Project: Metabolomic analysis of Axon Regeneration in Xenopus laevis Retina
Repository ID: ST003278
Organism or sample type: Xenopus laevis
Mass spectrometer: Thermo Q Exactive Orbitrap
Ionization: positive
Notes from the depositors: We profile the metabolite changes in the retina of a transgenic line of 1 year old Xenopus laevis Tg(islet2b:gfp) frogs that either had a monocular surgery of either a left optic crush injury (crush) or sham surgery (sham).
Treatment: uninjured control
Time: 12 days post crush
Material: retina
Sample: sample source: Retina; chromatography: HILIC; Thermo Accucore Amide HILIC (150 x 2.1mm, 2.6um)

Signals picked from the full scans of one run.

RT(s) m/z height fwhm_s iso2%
115 440.3574 7.0e5 5 -
115 90.0918 6.9e5 4 -
115 342.2117 6.9e5 7 -
115 385.2917 6.7e5 14 -
115 200.2371 6.7e5 7 -
115 556.4409 6.7e5 4 -
115 416.2271 6.7e5 7 -
115 340.2574 6.6e5 13 -
115 286.2734 6.6e5 10 -
115 546.3996 6.5e5 6 -
115 295.0879 6.3e5 4 -
115 452.3210 6.2e5 4 -
115 542.4251 5.9e5 13 -
115 358.2580 5.9e5 4 -
115 129.1023 5.9e5 8 -
115 299.1209 5.9e5 4 -
115 425.2866 5.8e5 4 -
115 600.4673 5.7e5 8 -
115 472.3624 5.6e5 4 -
115 648.3786 5.5e5 13 -
115 206.1021 5.5e5 5 -
115 130.0862 5.4e5 12 -
115 536.3641 5.4e5 4 -
115 604.3525 5.3e5 4 -
115 372.2581 5.1e5 4 -
115 462.2971 5.1e5 4 -
115 550.6271 5.0e5 8 -
115 340.3932 4.8e5 9 -
115 634.4511 4.8e5 4 -
115 280.1905 4.8e5 4 -
115 126.0915 4.8e5 7 -
115 354.2841 4.8e5 9 -
118 87.7012 2.7e5 7 -
120 483.1644 2.7e6 5 -
120 182.1901 2.6e6 5 -
120 421.3164 2.6e6 5 -
120 127.1230 2.6e6 5 -
120 270.2786 2.6e6 5 -
120 277.0771 2.6e6 4 -
120 144.9819 2.6e6 5 -
120 308.2424 2.6e6 5 -
120 371.0915 2.5e6 5 -
120 208.1176 2.5e6 5 -
120 664.4618 2.5e6 6 -
120 100.1124 2.5e6 5 -
120 190.0859 2.5e6 5 -
120 301.0745 2.5e6 5 -
120 139.0500 2.5e6 6 -
120 118.1227 2.5e6 4 -
120 698.4228 2.4e6 4 32
120 312.2890 2.4e6 5 -
120 597.3385 2.3e6 5 -
120 348.3254 2.3e6 5 -
120 277.1044 2.3e6 5 -
120 493.3126 2.3e6 3 -
120 173.0782 2.2e6 5 -
120 366.2914 2.2e6 4 -
120 409.1826 2.2e6 5 -
120 296.2941 2.2e6 5 -
120 75.1004 2.2e6 6 -
120 453.2086 2.2e6 3 -
120 328.2322 2.1e6 5 -
120 111.0918 2.1e6 4 -
120 258.2786 2.1e6 5 -
120 432.2372 2.1e6 4 -
120 215.1250 2.1e6 5 -
120 497.2349 2.0e6 5 -
120 527.2736 2.0e6 5 -
120 119.1180 2.0e6 5 -
120 483.2475 2.0e6 5 -
120 495.0895 2.0e6 5 -
120 130.1589 1.9e6 5 -
120 437.2348 1.9e6 5 -
120 387.0863 1.8e6 4 -
120 114.1278 1.8e6 4 -
120 481.2610 1.8e6 4 -
120 537.3386 1.8e6 4 -
120 242.2837 1.7e6 5 -
120 326.2530 1.7e6 5 -
120 557.1783 1.7e6 6 -
120 233.0782 1.7e6 5 -
120 368.4244 1.7e6 6 -
120 429.3718 1.6e6 5 -
120 400.3049 1.6e6 6 -
120 132.0031 1.6e6 5 -
120 587.2735 1.6e6 5 -
120 430.2427 1.6e6 6 -
120 449.2864 1.6e6 5 -
120 440.4088 1.6e6 5 -
120 330.3148 1.5e6 5 -
120 116.1071 1.5e6 5 -
120 322.1347 1.5e6 5 -
120 641.3649 1.5e6 5 -
120 173.1071 1.5e6 5 -
120 148.0966 1.5e6 6 -
120 302.2837 1.4e6 5 -
120 338.2601 1.4e6 5 -
120 123.0553 1.4e6 6 -
120 179.0634 1.4e6 5 -
120 146.9801 1.4e6 4 -
120 434.2658 1.4e6 6 -
120 438.3781 1.4e6 5 -
120 482.4040 1.4e6 5 -
120 462.2410 1.4e6 4 -
120 250.2008 1.4e6 6 -
120 675.3260 1.4e6 5 -
120 350.3257 1.4e6 6 -
120 742.4485 1.4e6 6 -
120 631.2999 1.3e6 5 -
120 553.3126 1.3e6 5 -
120 270.3148 1.3e6 4 -
120 571.2997 1.3e6 5 -
120 525.2873 1.3e6 5 -
120 195.1489 1.2e6 5 -
120 394.3519 1.2e6 5 -
120 452.3208 1.2e6 5 -
120 206.1019 1.2e6 6 -
120 708.4877 1.2e6 5 -
120 541.2611 1.2e6 5 -
120 439.2211 1.2e6 4 -
120 399.2498 1.2e6 6 -
120 685.3910 1.2e6 5 -
120 374.3408 1.1e6 5 -
120 581.3648 1.1e6 5 -
120 380.3361 1.1e6 6 -
120 71.0821 1.1e6 5 -
120 312.3618 1.1e6 5 -
120 278.0669 1.1e6 9 -
120 416.2270 1.1e6 6 -
120 391.1927 1.1e6 5 -
120 160.1329 1.1e6 5 -
120 449.3475 1.1e6 6 -
120 322.2946 1.0e6 6 -
120 585.2871 1.0e6 5 -
120 254.2837 1.0e6 5 -
120 172.1693 1.0e6 5 -
120 252.1436 9.9e5 6 -
120 509.2866 9.9e5 5 -
120 336.3101 9.7e5 6 -
120 526.4305 9.7e5 5 -
120 511.0845 9.6e5 5 -
120 97.0764 9.6e5 5 -
120 121.9744 9.5e5 6 -
120 334.2863 9.3e5 5 -
120 405.0524 9.2e5 5 -
120 443.3333 9.1e5 5 -
120 328.1380 8.8e5 6 -
120 376.3567 8.7e5 5 -
120 458.1441 8.7e5 6 -
120 228.2319 8.7e5 5 -
120 398.2405 8.7e5 5 -
120 368.2884 8.6e5 6 -
120 115.1231 8.6e5 5 -
120 425.2863 8.4e5 5 -
120 468.3887 8.4e5 5 -
120 652.4100 8.4e5 8 -
120 155.1177 8.2e5 10 -
120 372.2582 8.1e5 6 -
120 295.0877 8.1e5 6 -
120 299.1207 7.9e5 5 -
120 424.3624 7.9e5 5 -
120 444.3077 7.9e5 6 -
120 159.1126 7.8e5 6 -
120 440.3572 7.8e5 5 -
120 410.3469 7.7e5 10 -
120 625.3906 7.6e5 6 -
120 453.1664 7.5e5 4 -
120 245.1280 7.5e5 6 -
120 752.5140 7.4e5 6 -
120 786.4754 7.3e5 6 -
120 129.1386 7.3e5 8 -
120 204.0587 7.2e5 10 -
120 347.1299 7.2e5 5 -
120 358.2579 7.1e5 6 -
120 498.3990 7.1e5 10 -
120 328.3202 7.0e5 16 -
120 708.5100 6.9e5 6 -
120 396.3312 6.8e5 7 -
120 272.2941 6.7e5 5 -
120 460.2537 6.6e5 5 -
120 536.3638 6.6e5 5 -
120 487.3594 6.6e5 5 -
120 462.2968 6.5e5 6 -
120 336.2737 6.5e5 5 -
120 659.3521 6.4e5 8 -
120 190.1071 6.3e5 8 -
120 692.4048 6.3e5 6 -
120 614.4827 6.2e5 9 -
120 590.4252 6.2e5 7 -
120 613.3392 6.1e5 6 -
120 341.2653 6.0e5 7 -
120 317.0485 6.0e5 9 -
120 230.2474 6.0e5 6 -
120 678.4779 5.9e5 10 -
120 286.3098 5.8e5 6 -
120 634.4511 5.8e5 6 -
120 570.4563 5.8e5 5 -
120 420.3308 5.8e5 7 -
120 506.3235 5.8e5 8 -
120 502.3725 5.7e5 7 -
